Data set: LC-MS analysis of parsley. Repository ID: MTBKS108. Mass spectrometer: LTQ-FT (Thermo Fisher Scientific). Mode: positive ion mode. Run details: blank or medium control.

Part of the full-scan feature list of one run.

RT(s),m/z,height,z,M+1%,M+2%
1862,613.9125,5.7e3,-,-,-
1864,526.2053,5.6e3,-,-,-
1866,581.5551,5.7e3,-,-,-
1868,249.2059,7.2e3,1,16,-
1875,581.5693,7.2e3,-,-,-
1875,526.1857,7.0e3,-,-,-
1880,581.5855,7.1e3,-,-,-
1880,526.1975,6.3e3,-,-,-
1884,581.5730,8.5e3,-,-,-
1884,736.6506,5.7e3,-,-,-
1884,480.4319,5.5e3,-,-,-
1889,581.6060,6.7e3,-,-,-
1893,581.5805,8.6e3,-,-,-
1893,526.1879,7.8e3,-,-,-
1893,649.9983,7.5e3,-,-,-
1893,480.4376,5.8e3,-,-,-
1893,613.8867,5.8e3,-,-,-
1893,736.6614,4.7e3,-,-,-
1896,287.2215,6.1e3,-,-,-
1900,526.1995,7.2e3,-,-,-
1900,650.0075,6.4e3,-,-,-
1900,279.1588,5.8e3,-,-,-
1902,581.5895,6.8e3,-,-,-
1902,480.4475,4.7e3,-,-,-
1911,324.2067,9.0e3,-,-,-
1911,249.2058,8.3e3,-,-,-
1914,526.2070,6.6e3,-,-,-
1921,581.6066,7.0e3,-,-,-
1925,526.2091,6.2e3,-,-,-
1925,480.4526,4.9e3,-,-,-
1928,249.2058,7.2e3,1,20,-
1932,581.6178,5.2e3,-,-,-
1934,581.5968,6.9e3,-,-,-
1934,613.9099,4.7e3,-,-,-
1937,581.5822,5.5e3,-,-,-
1943,650.0267,6.4e3,-,-,-
1943,526.2296,5.0e3,-,-,-
1946,581.6026,5.5e3,-,-,-
1948,650.0054,6.5e3,-,-,-
1950,249.2058,7.1e3,-,-,-
1955,266.2324,9.4e3,1,17,-
1959,649.9970,5.7e3,-,-,-
1962,581.5862,6.9e3,-,-,-
1969,392.2872,5.9e3,-,-,-
1971,324.2067,9.3e3,1,27,-
1973,581.5686,6.4e3,-,-,-
1973,613.8778,4.7e3,-,-,-
1975,581.5784,6.5e3,-,-,-
1975,526.1921,5.7e3,-,-,-
1978,480.4486,4.7e3,-,-,-
1982,249.2057,7.4e3,-,-,-
1991,249.2059,8.5e3,-,-,-
1994,526.2241,5.2e3,-,-,-
1996,279.1588,5.7e3,-,-,-
2001,650.0231,4.8e3,-,-,-
2003,526.2071,6.7e3,-,-,-
2010,526.2224,5.2e3,-,-,-
2010,650.0342,5.0e3,-,-,-
2026,266.2323,7.7e3,-,-,-
2026,526.1862,5.6e3,-,-,-
2028,249.2059,8.4e3,-,-,-
2033,581.5897,7.4e3,-,-,-
2033,526.2011,6.8e3,-,-,-
2033,650.0095,6.3e3,-,-,-
2033,613.8983,5.0e3,-,-,-
2044,581.6033,5.9e3,-,-,-
2044,650.0238,5.7e3,-,-,-
2049,581.5941,7.0e3,-,-,-
2049,650.0150,6.6e3,-,-,-
2049,199.9878,4.6e3,-,-,-
2053,249.2059,7.7e3,1,17,-
2053,526.2048,6.5e3,-,-,-
2053,287.2215,5.7e3,-,-,-
2060,650.0033,5.4e3,-,-,-
2065,324.2067,9.5e3,-,-,-
2065,266.2324,8.1e3,-,-,-
2065,526.1866,5.7e3,-,-,-
2067,300.2014,8.3e3,1,16,-
2067,581.5634,6.2e3,-,-,-
2067,392.2872,5.8e3,-,-,-
2078,581.5682,6.9e3,-,-,-
2078,526.1811,6.2e3,-,-,-
2078,649.9841,6.1e3,-,-,-
2081,287.2215,5.8e3,-,-,-
2092,266.2324,8.7e3,-,-,-
2094,581.6044,5.4e3,-,-,-
2094,650.0268,4.8e3,-,-,-
2097,249.2059,7.6e3,1,20,-
2099,650.0381,5.3e3,-,-,-
2099,279.1588,5.2e3,-,-,-
2101,581.6200,7.1e3,-,-,-
2110,581.5842,6.5e3,-,-,-
2110,526.1962,5.9e3,-,-,-
2110,650.0041,5.8e3,-,-,-
2115,526.2036,6.5e3,-,-,-
2115,613.9026,4.8e3,-,-,-
2117,649.9861,4.9e3,-,-,-
2117,526.1867,4.8e3,-,-,-
2120,581.5672,5.1e3,-,-,-
2122,650.0102,6.5e3,-,-,-
2122,480.4460,4.9e3,-,-,-
2124,249.2057,7.8e3,-,-,-
2136,581.5925,6.4e3,-,-,-
2136,650.0130,5.4e3,-,-,-
2140,581.5679,6.3e3,-,-,-
2147,581.5716,6.6e3,-,-,-
2147,526.1839,6.2e3,-,-,-
2147,392.2872,6.2e3,-,-,-
2147,649.9875,6.0e3,-,-,-
2154,526.1943,5.0e3,-,-,-
2157,249.2059,8.5e3,1,19,-
2157,581.5989,6.5e3,-,-,-
2157,650.0206,6.5e3,-,-,-
2157,526.2086,6.5e3,-,-,-
2159,650.0001,5.8e3,-,-,-
2161,279.1588,5.4e3,-,-,-
2170,344.2275,9.7e3,1,22,-
2177,526.1952,5.9e3,-,-,-
2180,227.9827,8.4e3,-,-,-
2180,199.9878,7.8e3,-,-,-
2180,242.0347,6.8e3,-,-,-
2180,581.5826,6.2e3,-,-,-
2180,650.0020,6.0e3,-,-,-
2180,199.9871,5.5e3,-,-,-
2182,249.2059,7.7e3,-,-,-
2186,650.0181,5.0e3,-,-,-
2200,581.5897,5.1e3,-,-,-
2202,249.2058,7.2e3,-,-,-
2207,581.5998,6.1e3,-,-,-
2207,526.2068,5.0e3,-,-,-
2219,249.2058,9.0e3,-,-,-
2221,526.2121,5.7e3,-,-,-
2223,581.5859,6.7e3,-,-,-
2223,650.0106,5.7e3,-,-,-
2223,613.8937,5.3e3,-,-,-
2239,249.2059,7.8e3,1,20,-
2244,581.5589,5.4e3,-,-,-
2244,279.1588,5.2e3,-,-,-
2244,649.9686,5.0e3,-,-,-
2246,526.1642,4.8e3,-,-,-
2248,249.2058,7.5e3,-,-,-
2255,649.9960,5.6e3,-,-,-
2258,581.5901,6.7e3,-,-,-
2258,526.2018,6.2e3,-,-,-
2265,581.5683,7.1e3,-,-,-
2265,649.9874,6.5e3,-,-,-
2269,526.1802,5.3e3,-,-,-
2272,581.5590,6.5e3,-,-,-
2272,526.1741,5.9e3,-,-,-
2272,649.9762,5.6e3,-,-,-
2277,480.4300,5.1e3,-,-,-
2279,581.5721,7.3e3,-,-,-
2284,581.5456,5.0e3,-,-,-
2284,526.1620,4.8e3,-,-,-
2295,249.2058,8.7e3,-,-,-
2295,581.5776,6.2e3,-,-,-
2297,526.1922,5.7e3,-,-,-
2297,649.9951,5.1e3,-,-,-
2307,526.1716,5.7e3,-,-,-
2307,581.5517,5.7e3,-,-,-
2307,649.9655,5.4e3,-,-,-
2311,266.2324,9.3e3,-,-,-
2316,279.1588,5.0e3,-,-,-
2320,581.5848,6.6e3,-,-,-
2320,526.1952,6.0e3,-,-,-
2320,650.0014,5.5e3,-,-,-
2320,613.8929,4.7e3,-,-,-
2323,526.1885,5.5e3,-,-,-
2327,526.1817,6.0e3,-,-,-
2327,649.9890,5.7e3,-,-,-
2330,581.5719,6.2e3,-,-,-
2339,249.2059,8.7e3,-,-,-
2339,581.6075,5.6e3,-,-,-
2339,526.2176,4.8e3,-,-,-
2341,581.6182,5.0e3,-,-,-
2343,581.5957,4.7e3,-,-,-
2353,526.1999,5.9e3,-,-,-
2355,581.5673,6.3e3,-,-,-
2357,480.4363,4.7e3,-,-,-
2362,649.9946,5.5e3,-,-,-
2364,324.2067,9.0e3,-,-,-
2367,287.2215,5.9e3,-,-,-
2374,649.9877,5.1e3,-,-,-
2385,526.2112,6.0e3,-,-,-
2385,650.0202,5.8e3,-,-,-
2392,279.1588,4.7e3,-,-,-
2397,266.2324,9.9e3,-,-,-
2399,526.1832,5.7e3,-,-,-
2404,287.2215,6.0e3,-,-,-
2404,650.0139,5.8e3,-,-,-
2404,613.9035,4.7e3,-,-,-
2406,581.5980,6.8e3,-,-,-
2406,526.2055,6.0e3,-,-,-
2410,581.6037,6.3e3,-,-,-
2410,650.0264,5.7e3,-,-,-
2417,249.2059,9.2e3,-,-,-
2424,581.5817,7.2e3,-,-,-
2429,581.5730,7.4e3,-,-,-
2429,526.1869,6.9e3,-,-,-
2429,649.9907,6.5e3,-,-,-
2429,613.8800,4.7e3,-,-,-
2431,480.4330,5.3e3,-,-,-
2434,526.1977,5.8e3,-,-,-
2443,581.5893,6.7e3,-,-,-
2447,526.2173,5.6e3,-,-,-
2450,392.2872,6.4e3,-,-,-
2466,581.5815,7.2e3,-,-,-
2466,526.1923,7.0e3,-,-,-
2466,650.0074,6.3e3,-,-,-
2466,480.4439,5.0e3,-,-,-
2468,613.8963,5.0e3,-,-,-
2468,279.1588,5.0e3,-,-,-
2473,581.5758,6.0e3,-,-,-
2475,249.2059,8.2e3,-,-,-
2475,650.0238,5.2e3,-,-,-
2475,526.2135,4.7e3,-,-,-
2484,227.9826,5.5e3,-,-,-
2491,526.2063,6.6e3,-,-,-
2491,613.9075,4.9e3,-,-,-
2496,287.2214,5.7e3,-,-,-
2500,324.2068,8.8e3,-,-,-
2500,581.6092,6.8e3,-,-,-
2500,526.2188,6.1e3,-,-,-
2507,650.0189,5.1e3,-,-,-
2516,581.6142,7.7e3,-,-,-
2516,526.2244,7.2e3,-,-,-
2516,480.4681,5.1e3,-,-,-
2516,736.7035,4.7e3,-,-,-
2535,581.5992,7.0e3,-,-,-
2535,526.2106,6.4e3,-,-,-
2535,613.9088,5.2e3,-,-,-
2535,480.4525,4.8e3,-,-,-
2542,650.0391,5.5e3,-,-,-
2544,526.2149,7.0e3,-,-,-
2547,581.6043,7.3e3,-,-,-
2547,480.4575,5.0e3,-,-,-
2549,581.5718,4.9e3,-,-,-
2551,650.0235,6.4e3,-,-,-
2560,266.2324,1.0e4,-,-,-
2563,581.5959,7.3e3,-,-,-
2563,526.2070,7.1e3,-,-,-
2565,526.1955,6.7e3,-,-,-
2565,480.4361,4.8e3,-,-,-
2567,249.2059,8.0e3,-,-,-
2567,581.5853,6.8e3,-,-,-
2567,650.0048,6.3e3,-,-,-
2577,581.5761,7.3e3,-,-,-
2577,649.9939,6.3e3,-,-,-
2577,613.8847,5.2e3,-,-,-
2581,581.6053,5.1e3,-,-,-
2581,526.2156,4.9e3,-,-,-
2581,650.0271,4.7e3,-,-,-
2583,581.6171,7.5e3,-,-,-
2583,526.2261,6.5e3,-,-,-
2583,650.0402,6.1e3,-,-,-
2588,581.5754,7.0e3,-,-,-
2588,318.1908,4.9e3,-,-,-
2593,581.5917,7.6e3,-,-,-
2593,613.9003,5.2e3,-,-,-
2595,249.2059,8.2e3,-,-,-
2595,650.0045,6.8e3,-,-,-
2595,526.2001,6.7e3,-,-,-
2595,480.4455,4.7e3,-,-,-
2600,480.4387,4.7e3,-,-,-
2600,613.8917,4.7e3,-,-,-
2602,581.5821,7.0e3,-,-,-
2607,650.0211,6.0e3,-,-,-
2609,652.4105,1.0e4,1,30,-
2609,650.0152,6.4e3,-,-,-
2609,526.2067,6.3e3,-,-,-
2609,480.4508,4.8e3,-,-,-
2614,581.6156,7.0e3,-,-,-
2614,650.0392,6.2e3,-,-,-
2614,279.1588,5.5e3,-,-,-
2614,287.2214,5.3e3,-,-,-
2614,480.4665,4.8e3,-,-,-
2620,249.2059,8.7e3,1,17,-
2623,526.2236,6.6e3,-,-,-
2625,581.6055,7.4e3,-,-,-
2625,480.4591,5.3e3,-,-,-
2630,526.2045,5.1e3,-,-,-
2637,266.2324,9.8e3,-,-,-
2637,650.0234,6.1e3,-,-,-
2639,581.6000,6.5e3,-,-,-
2639,526.2125,6.2e3,-,-,-
2641,480.4532,4.8e3,-,-,-
2646,249.2059,8.6e3,-,-,-
2646,581.5665,6.1e3,-,-,-
2646,526.1783,5.8e3,-,-,-
2648,526.1970,6.6e3,-,-,-
2650,526.1838,7.5e3,-,-,-
2650,480.4301,5.2e3,-,-,-
2650,613.8762,5.1e3,-,-,-
2650,690.6075,4.7e3,-,-,-
2653,581.5799,7.6e3,-,-,-
2653,649.9850,6.7e3,-,-,-
2655,649.9958,5.6e3,-,-,-
2657,526.1904,6.1e3,-,-,-
2664,650.0029,6.3e3,-,-,-
2667,526.1980,6.2e3,-,-,-
2667,613.8910,5.1e3,-,-,-
2669,249.2059,7.8e3,-,-,-
2671,581.5880,7.6e3,-,-,-
2673,581.5967,7.4e3,-,-,-
2673,526.2071,7.0e3,-,-,-
2673,613.9058,5.2e3,-,-,-
2680,306.1909,4.9e3,-,-,-
2685,324.2068,9.2e3,-,-,-
2685,581.5809,6.0e3,-,-,-
2694,581.6297,5.5e3,-,-,-
2694,650.0540,4.9e3,-,-,-
2697,650.0296,5.8e3,-,-,-
2699,249.2059,8.7e3,-,-,-
2699,392.2873,6.1e3,-,-,-
2702,581.6000,7.7e3,-,-,-
2702,613.9111,5.4e3,-,-,-
2702,690.6430,4.8e3,-,-,-
2706,480.4705,5.3e3,-,-,-
2711,526.2107,7.3e3,-,-,-
2711,480.4527,5.3e3,-,-,-
2713,199.9875,7.4e3,-,-,-
2713,736.6843,4.9e3,-,-,-
2715,199.9879,8.5e3,-,-,-
2715,227.9827,8.0e3,-,-,-
2715,287.2215,5.8e3,-,-,-
2720,650.0133,7.0e3,-,-,-
2720,613.9034,5.1e3,-,-,-
2722,526.2027,6.3e3,-,-,-
2722,480.4472,5.2e3,-,-,-
2724,581.6162,7.7e3,-,-,-
2727,249.2059,8.4e3,1,17,-
2727,613.9271,5.3e3,-,-,-
2729,581.6254,7.1e3,-,-,-
2729,480.4754,4.9e3,-,-,-
2734,650.0393,6.6e3,-,-,-
2734,526.2238,6.5e3,-,-,-
2736,526.2154,6.2e3,-,-,-
2738,581.6024,6.9e3,-,-,-
2738,650.0249,6.2e3,-,-,-
2743,650.0115,6.2e3,-,-,-
2743,279.1588,5.4e3,-,-,-
2743,480.4438,4.8e3,-,-,-
2748,287.2214,5.3e3,1,20,-
2750,581.6303,5.6e3,-,-,-
2755,581.5843,7.6e3,-,-,-
2759,249.2059,8.6e3,-,-,-
2766,650.0266,6.1e3,-,-,-
2766,613.9139,4.7e3,-,-,-
2768,581.6045,7.0e3,-,-,-
2768,526.2150,6.8e3,-,-,-
2773,266.2324,9.4e3,-,-,-
2773,526.2051,7.5e3,-,-,-
2773,581.5928,7.5e3,-,-,-
2773,650.0125,6.6e3,-,-,-
2773,480.4473,5.3e3,-,-,-
2773,613.9053,5.0e3,-,-,-
2780,613.9185,5.5e3,-,-,-
2784,650.0385,6.4e3,-,-,-
2784,613.9285,5.2e3,-,-,-
2787,581.6160,7.4e3,-,-,-
2794,581.6255,6.6e3,-,-,-
2794,526.2337,6.2e3,-,-,-
2805,526.2185,6.8e3,-,-,-
2805,480.4615,5.6e3,-,-,-
2808,324.2068,8.9e3,1,21,-
2817,581.5960,7.3e3,-,-,-
2817,526.2077,7.1e3,-,-,-
2817,650.0175,6.3e3,-,-,-
2817,480.4510,4.7e3,-,-,-
2826,650.0051,4.9e3,-,-,-
2828,249.2059,8.8e3,1,18,-
2828,613.9252,4.8e3,-,-,-
2833,650.0326,6.2e3,-,-,-
2840,480.4546,5.0e3,-,-,-
2840,480.4661,4.8e3,-,-,-
2842,526.2226,6.8e3,-,-,-
2845,613.9156,4.7e3,-,-,-
2847,736.6905,4.8e3,-,-,-
2849,526.2127,6.7e3,-,-,-
2849,650.0234,6.3e3,-,-,-
2856,249.2059,8.9e3,-,-,-
2858,526.2054,6.3e3,-,-,-
2865,249.2059,8.8e3,1,20,-
2865,581.5935,6.6e3,-,-,-
2868,526.1992,6.4e3,-,-,-
2868,287.2215,5.0e3,-,-,-
2870,526.1785,7.2e3,-,-,-
2870,649.9798,6.3e3,-,-,-
2870,480.4248,5.4e3,-,-,-
2870,613.8711,5.1e3,-,-,-
2870,736.6458,4.8e3,-,-,-
2872,581.5753,7.1e3,-,-,-
2872,649.9893,6.3e3,-,-,-
2872,480.4335,4.9e3,-,-,-
2879,650.0015,6.2e3,-,-,-
2879,392.2873,6.2e3,-,-,-
2881,651.1546,4.7e3,-,-,-
2884,249.2059,7.8e3,-,-,-
2888,581.5682,5.5e3,-,-,-
2888,526.1838,5.2e3,-,-,-
